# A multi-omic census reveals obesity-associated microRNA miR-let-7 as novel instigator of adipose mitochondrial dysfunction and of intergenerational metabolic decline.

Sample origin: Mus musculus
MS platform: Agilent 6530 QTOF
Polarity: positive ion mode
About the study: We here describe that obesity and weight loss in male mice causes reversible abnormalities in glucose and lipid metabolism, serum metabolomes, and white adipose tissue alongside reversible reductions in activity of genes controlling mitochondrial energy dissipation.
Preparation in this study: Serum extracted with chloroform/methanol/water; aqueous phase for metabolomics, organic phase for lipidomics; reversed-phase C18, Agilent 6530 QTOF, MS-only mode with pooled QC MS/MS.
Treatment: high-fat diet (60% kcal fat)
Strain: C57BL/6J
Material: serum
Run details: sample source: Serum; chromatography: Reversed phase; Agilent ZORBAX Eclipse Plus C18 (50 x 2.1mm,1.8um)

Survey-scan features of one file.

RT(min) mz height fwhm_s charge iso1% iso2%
9.85 113.963 1.9e3 20 - - -
9.85 98.965 1.2e3 4 - - -
9.85 304.892 1.0e3 4 - - -
9.85 230.892 8.8e2 7 - - -
9.85 121.173 8.2e2 3 - - -
9.85 247.944 1.4e3 6 - - -
9.85 132.001 6.9e2 8 - - -
9.85 127.456 6.9e2 3 - - -
9.86 116.976 9.9e2 9 - - -
9.87 150.990 7.4e2 6 - - -
9.87 121.140 1.6e3 5 - - -
9.87 200.993 8.2e2 3 - - -
9.88 110.013 1.3e3 2 - - -
9.88 271.921 1.1e3 3 - - -
9.88 230.888 8.6e2 2 - - -
9.90 172.962 1.1e3 4 - - -
9.91 110.015 1.6e3 3 - - -
9.91 186.969 1.4e3 2 - - -
9.91 121.169 8.5e2 4 - - -
9.91 285.898 6.8e2 7 - - -
9.92 121.138 1.6e3 1 - - -
9.93 100.157 7.5e2 7 - - -
9.93 137.970 7.0e2 3 - - -
9.93 328.919 7.1e2 3 - - -
9.96 186.966 1.3e3 2 - - -
9.98 419.312 7.3e2 2 - - -
10.00 110.014 1.4e3 3 - - -
